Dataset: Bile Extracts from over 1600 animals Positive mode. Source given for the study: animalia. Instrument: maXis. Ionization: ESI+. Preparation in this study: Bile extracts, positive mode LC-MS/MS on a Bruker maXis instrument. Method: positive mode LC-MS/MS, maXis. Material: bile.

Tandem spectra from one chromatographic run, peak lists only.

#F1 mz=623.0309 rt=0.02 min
125.9910|40
269.9359|41
287.9490|46
289.9424|79
290.9271|45
309.9496|36
329.9583|58
331.9559|132
333.9528|41
351.9579|73
353.9529|45
354.9439|36
373.9636|41
391.9821|37
393.9709|237
395.9673|48
413.9756|120
415.9712|142
455.9882|195
457.9836|70
475.9936|225
477.9893|416
478.9864|47
495.9999|34
540.0062|1000
541.0113|102
558.0159|315
559.0222|44
623.0331|992

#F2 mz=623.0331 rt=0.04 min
269.9347|33
287.9471|35
289.9449|70
290.9311|40
291.9432|53
331.9523|96
333.9502|48
349.9605|38
351.9581|82
352.9426|36
353.9587|55
391.9751|36
393.9709|208
413.9761|170
415.9729|142
455.9883|214
457.9840|89
475.9916|196
477.9900|364
478.9769|47
540.0069|1000
541.0062|110
558.0173|365
559.0200|43
623.0328|986

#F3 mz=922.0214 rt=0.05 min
216.9576|53
677.9495|61
677.9890|56
922.0170|1000

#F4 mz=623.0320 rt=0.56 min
125.9910|36
247.9330|39
269.9413|40
287.9481|50
289.9447|68
290.9269|33
291.9398|38
329.9555|30
331.9540|92
333.9480|36
349.9635|39
351.9621|122
352.9449|41
353.9557|52
371.9719|32
373.9610|53
393.9682|190
395.9666|63
411.9774|34
413.9734|123
414.9691|31
415.9728|136
455.9859|176
457.9826|81
475.9932|201
477.9903|416
478.9917|46
539.8902|43
540.0064|1000
541.0119|126
558.0170|287
559.0176|43
602.0203|32
623.0312|883

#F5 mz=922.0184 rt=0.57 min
240.1552|50
305.0991|48
349.2212|50
922.0119|1000

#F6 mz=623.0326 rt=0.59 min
269.9367|70
287.9474|45
288.9318|34
289.9453|77
290.9265|50
291.9395|44
309.9533|53
311.9495|42
329.9543|48
331.9542|140
333.9470|58
349.9695|38
351.9635|98
352.9525|42
353.9546|55
371.9640|40
373.9628|53
391.9738|45
393.9692|242
395.9655|33
413.9773|138
415.9713|132
416.9641|32
455.9897|230
457.9821|76
475.9936|274
477.9886|435
478.9817|39
496.0034|34
540.0065|1000
541.0012|127
558.0168|345
559.0154|47
623.0325|950

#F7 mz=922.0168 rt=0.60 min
176.1160|54
245.0527|63
261.0917|55
266.0312|56
297.0763|60
326.0942|56
368.1172|71
414.1082|55
497.0534|56
559.0246|65
922.0157|1000

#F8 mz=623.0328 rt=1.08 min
125.9898|40
245.9379|37
269.9326|51
287.9501|47
289.9436|77
291.9395|39
292.9238|32
309.9490|32
311.9477|44
329.9577|54
331.9539|113
333.9550|46
349.9673|35
351.9608|104
352.9450|34
353.9564|64
373.9643|54
393.9712|272
395.9622|45
411.9818|39
413.9723|131
415.9738|188
416.9564|38
455.9886|222
457.9838|73
475.9952|248
477.9874|415
478.9817|51
495.9980|36
540.0051|1000
541.0086|131
558.0149|302
559.0132|40
623.0329|855

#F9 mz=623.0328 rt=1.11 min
248.9774|36
267.9385|37
269.9379|45
274.9318|41
287.9476|53
289.9387|69
290.9206|44
291.9367|53
311.9473|41
329.9556|50
331.9505|164
333.9491|42
351.9617|98
352.9484|39
353.9579|47
371.9627|34
373.9612|36
391.9671|37
393.9713|293
395.9672|44
411.9756|39
413.9767|131
415.9726|158
455.9874|218
457.9839|104
475.9940|235
477.9885|411
478.9881|59
540.0065|994
541.0060|110
558.0171|378
559.0195|44
623.0312|1000

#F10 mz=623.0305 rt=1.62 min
125.9908|34
204.9745|34
245.9375|35
269.9402|58
274.9288|35
287.9483|56
289.9441|90
290.9279|35
291.9384|65
309.9537|36
329.9568|46
331.9548|154
333.9473|47
349.9660|42
351.9594|112
353.9567|68
373.9609|61
393.9683|250
395.9619|69
413.9746|150
415.9732|174
416.9509|33
455.9864|173
457.9828|70
475.9955|239
477.9865|437
478.9791|60
540.0052|1000
541.0109|133
558.0172|386
559.0138|47
623.0316|924

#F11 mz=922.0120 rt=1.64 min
413.2466|70
516.0587|42
615.1144|42
677.9749|120
789.9875|44
922.0149|1000

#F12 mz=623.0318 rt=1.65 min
125.9902|34
204.9749|35
245.9389|38
269.9370|41
274.9302|37
287.9473|58
289.9428|61
290.9258|42
291.9384|44
292.9208|45
329.9573|58
331.9527|140
333.9491|38
351.9603|98
353.9544|66
371.9702|36
373.9600|44
393.9701|225
395.9655|39
413.9783|148
415.9731|153
455.9859|219
457.9881|72
475.9950|252
476.9922|32
477.9890|393
478.9710|43
478.9973|45
540.0060|1000
541.0109|106
558.0173|348
559.0071|32
623.0323|988

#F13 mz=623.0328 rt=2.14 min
125.9922|33
204.9751|40
269.9400|37
274.9328|39
287.9473|39
289.9413|88
290.9258|38
291.9398|48
311.9495|40
329.9574|48
331.9553|138
333.9453|55
351.9590|101
352.9426|36
353.9517|57
371.9597|34
373.9678|51
393.9713|242
395.9674|46
413.9754|133
415.9729|139
416.9505|30
455.9869|193
457.9807|67
475.9933|239
477.9897|418
478.9915|55
540.0065|964
541.0115|117
558.0156|370
559.0126|42
623.0324|1000

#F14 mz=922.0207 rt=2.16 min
644.0254|45
698.9357|44
922.0148|1000

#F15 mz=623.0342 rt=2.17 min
125.9915|41
204.9709|34
245.9355|32
269.9347|32
287.9498|55
289.9466|73
290.9242|47
291.9377|44
309.9504|35
311.9459|33
329.9600|41
331.9532|130
333.9510|44
351.9588|97
352.9436|31
353.9600|63
371.9659|34
373.9629|47
391.9742|40
393.9709|242
395.9659|56
413.9775|141
414.9692|37
415.9709|145
455.9872|230
457.9812|71
475.9935|245
477.9892|433
478.9815|48
539.8813|36
540.0073|1000
541.0083|97
558.0165|314
559.0131|50
623.0320|949

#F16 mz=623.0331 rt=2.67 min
125.9919|57
287.9469|40
289.9437|58
290.9236|36
309.9507|55
311.9472|38
329.9544|33
331.9518|100
333.9528|39
349.9705|33
351.9657|65
352.9492|32
353.9531|40
373.9611|39
391.9759|33
393.9706|220
395.9653|45
413.9769|140
415.9730|153
455.9873|176
457.9850|64
475.9908|205
477.9894|368
478.9828|53
540.0069|1000
541.0127|113
558.0159|328
559.0148|60
623.0314|958

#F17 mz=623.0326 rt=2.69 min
125.9930|42
204.9730|37
245.9391|34
247.9306|46
248.9795|38
269.9358|42
287.9502|38
289.9395|68
290.9295|69
291.9366|49
311.9516|38
329.9569|39
331.9545|137
333.9486|41
349.9631|42
351.9583|92
352.9402|38
353.9567|54
373.9622|49
393.9680|255
394.9694|40
395.9652|56
411.9812|35
413.9750|125
415.9726|138
416.9535|35
455.9868|209
457.9842|68
475.9915|214
477.9903|433
478.9863|39
540.0058|1000
541.0112|112
558.0161|330
559.0214|46
623.0319|931

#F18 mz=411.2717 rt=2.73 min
99.0807|33
105.0333|192
112.0872|32
120.0800|32
135.0606|39
145.0831|31
152.0756|39
162.0512|69
162.0909|1000
163.0944|183
176.0390|38
192.0741|34
195.0993|34
225.0681|42
233.1634|495
234.1786|65
236.1024|36
241.1072|44
253.1580|32
260.0621|32
267.1317|142
268.1228|39
274.1035|31
292.1605|32
303.1351|52
310.1339|31
311.1069|56
324.1538|35
338.1002|35
338.1608|182
339.1641|61
368.1740|32
394.1495|47
409.1260|43
409.1746|69
409.2102|62

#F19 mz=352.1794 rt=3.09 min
95.0863|82
108.0548|77
137.0451|130
138.0574|94
147.0420|102
147.0819|68
153.0979|88
155.0831|86
159.0837|81
163.0448|72
166.0930|88
171.0635|72
189.0426|95
197.1236|98
199.0372|82
199.0771|71
199.0953|81
199.1155|74
204.0788|108
205.0928|77
208.0737|90
213.0939|69
221.1211|118
237.0816|85
247.1848|163
252.1293|69
256.1893|69
275.0591|80
279.2078|127
284.1747|74
305.1891|70
306.2109|150
322.1996|92
335.1339|76
350.1356|110
352.1839|1000

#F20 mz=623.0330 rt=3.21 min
204.9723|57
287.9390|36
289.9424|70
291.9402|35
292.9223|53
309.9508|48
311.9445|33
329.9564|54
331.9545|97
333.9445|61
351.9597|76
352.9424|63
353.9529|59
371.9690|40
373.9668|51
391.9709|36
393.9715|194
395.9588|50
413.9734|119
415.9735|153
455.9850|188
457.9860|75
475.9946|261
477.9901|385
478.9851|39
540.0051|1000
541.0073|130
558.0146|308
602.0214|32
623.0312|983

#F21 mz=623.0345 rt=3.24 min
204.9727|32
245.9358|39
267.9429|37
269.9375|50
274.9297|34
287.9481|47
289.9404|82
290.9292|37
291.9310|33
329.9577|57
331.9524|133
333.9509|37
349.9639|31
351.9610|82
352.9416|43
353.9536|51
373.9610|44
391.9780|42
393.9720|266
395.9641|38
411.9777|36
413.9749|143
415.9706|129
416.9634|40
455.9848|182
457.9892|73
475.9942|222
477.9877|423
478.9844|55
540.0064|1000
541.0085|128
558.0175|344
559.0156|31
623.0321|921

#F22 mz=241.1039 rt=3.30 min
95.0875|30
99.0555|21
108.0828|22
110.0720|40
112.1125|27
114.0288|30
129.0497|39
130.1230|224
131.0840|20
138.1295|83
139.1127|57
156.1406|63
167.1562|65
169.1329|306
171.1375|20
194.1640|330
208.1446|27
212.1763|1000
213.1736|24
221.0707|20

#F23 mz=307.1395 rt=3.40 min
100.0468|48
110.0276|32
130.0591|29
133.0676|30
137.0447|1000
137.1033|54
138.0358|52
139.0551|29
139.1195|31
145.0598|32
147.0801|41
151.0343|37
152.0583|109
153.0392|117
155.0737|37
161.0982|33
165.1048|30
171.0823|34
171.1129|28
186.0942|51
190.0528|28
201.0853|28
202.1259|30
210.1523|28
217.0783|30
223.0979|31
241.1111|29
246.1143|28
262.1718|44
272.1571|29
274.1801|39
276.1751|43
278.1480|34
288.0786|31
289.1220|38
292.1591|34

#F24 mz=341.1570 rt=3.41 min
112.0861|238
114.0676|517
124.0765|301
130.0904|269
136.0762|294
137.0476|284
140.0699|354
151.0984|262
155.1079|1000
164.1182|205
168.1382|213
169.1033|207
172.0952|803
180.1392|368
196.1099|248
198.0805|213
201.0927|266
206.1504|865
208.1379|312
212.1304|562
224.1689|314
232.1439|267
235.0972|211
242.1085|242
252.1588|211
256.1923|961
270.1677|621
278.1556|230
284.1869|975
290.1765|244
296.1644|239
296.2289|509
308.1902|283
312.2131|252
325.1771|219
326.2120|214

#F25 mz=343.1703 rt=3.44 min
105.0690|121
114.0634|51
122.0610|64
135.0724|60
136.0736|58
138.0620|68
143.0836|50
149.1004|56
153.0958|48
155.0671|48
155.1046|60
156.1168|49
162.0672|48
167.0572|48
172.1057|59
182.1519|46
185.0964|50
190.0964|51
194.1194|65
198.1465|56
206.1572|57
208.1007|50
210.0842|55
219.1290|53
234.1410|55
236.1318|50
239.1392|48
242.1149|56
254.1073|61
308.2025|64
309.1268|48
309.1862|102
340.2110|77
341.1544|365
341.2129|230
343.1721|1000

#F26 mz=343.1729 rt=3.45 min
109.0634|106
121.0274|52
123.0428|64
131.0846|74
134.0675|60
137.0901|57
140.0860|53
141.0715|84
145.0612|57
158.0610|60
159.0838|103
161.0988|49
170.0729|49
172.0967|73
185.0465|57
193.1201|60
198.0847|66
206.1554|80
210.0876|76
214.1089|94
217.0932|59
220.1421|67
226.1801|58
236.0993|62
242.1171|79
244.1358|66
266.1819|64
282.1841|67
309.1936|83
310.1778|83
312.1185|68
312.1931|72
340.2099|76
341.1604|245
341.2215|167
343.1707|1000

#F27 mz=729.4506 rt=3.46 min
144.1028|216
161.1279|284
178.0905|75
212.0979|207
227.1385|825
228.1458|171
230.1033|87
231.1121|83
270.1809|157
274.2113|470
275.2151|69
279.0877|91
298.1732|1000
299.1805|190
323.0888|80
325.1844|104
343.1720|95
361.2310|228
365.1849|78
367.1675|83
369.2123|577
370.2090|218
371.2022|113
382.2093|74
411.1679|73
417.2098|71
432.2768|144
438.2341|261
439.2369|113
451.1980|70
455.1701|78
456.2401|173
503.3214|88
551.3277|74
727.3003|78
729.4573|643

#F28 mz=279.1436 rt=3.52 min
95.0633|33
105.0708|40
110.0368|45
112.0471|35
119.0838|35
122.0319|34
122.0619|48
130.0595|37
133.0631|51
135.0813|36
136.0778|35
137.0445|1000
138.0522|95
143.0793|40
144.0787|35
145.1039|41
153.0428|81
154.0318|58
161.0944|32
162.0597|35
171.0787|39
177.0713|45
179.1291|70
192.1401|40
193.0906|33
202.0797|48
203.1101|41
205.0998|33
213.1054|50
220.1583|55
233.1107|32
234.1551|46
234.1780|46
249.1616|49
262.1794|176
277.1203|36

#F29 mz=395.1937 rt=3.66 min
114.0647|50
121.0631|54
128.0618|54
129.0689|58
131.0733|73
136.0776|61
137.0454|1000
138.0464|83
151.0725|54
163.0759|55
165.0908|85
168.0721|63
171.0821|55
185.1124|55
189.0885|62
191.0753|54
193.1084|67
200.0654|50
201.1304|57
205.1059|56
207.1011|85
208.1028|58
225.1140|51
227.1113|53
277.1481|144
305.1474|62
345.1629|86
346.1818|51
362.1953|66
363.1713|144
364.1642|62
375.2109|51
378.2321|50
379.2316|51
393.1838|94
395.1934|136

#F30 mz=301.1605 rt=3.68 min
97.0257|33
105.0702|35
109.1000|51
118.0658|45
125.0588|39
129.0682|52
137.0453|49
142.0860|37
143.0915|38
149.0951|36
153.1236|36
168.1372|402
169.0979|40
169.1386|55
171.0721|39
171.1098|34
172.1694|38
181.0668|38
184.1370|157
186.1486|572
187.1418|72
188.1030|54
195.1152|33
199.0745|36
207.1234|52
207.1488|33
210.1091|52
212.1652|46
225.1666|42
268.1341|53
268.2014|1000
269.1409|33
269.2054|164
299.1203|46
299.1471|62
301.1575|71
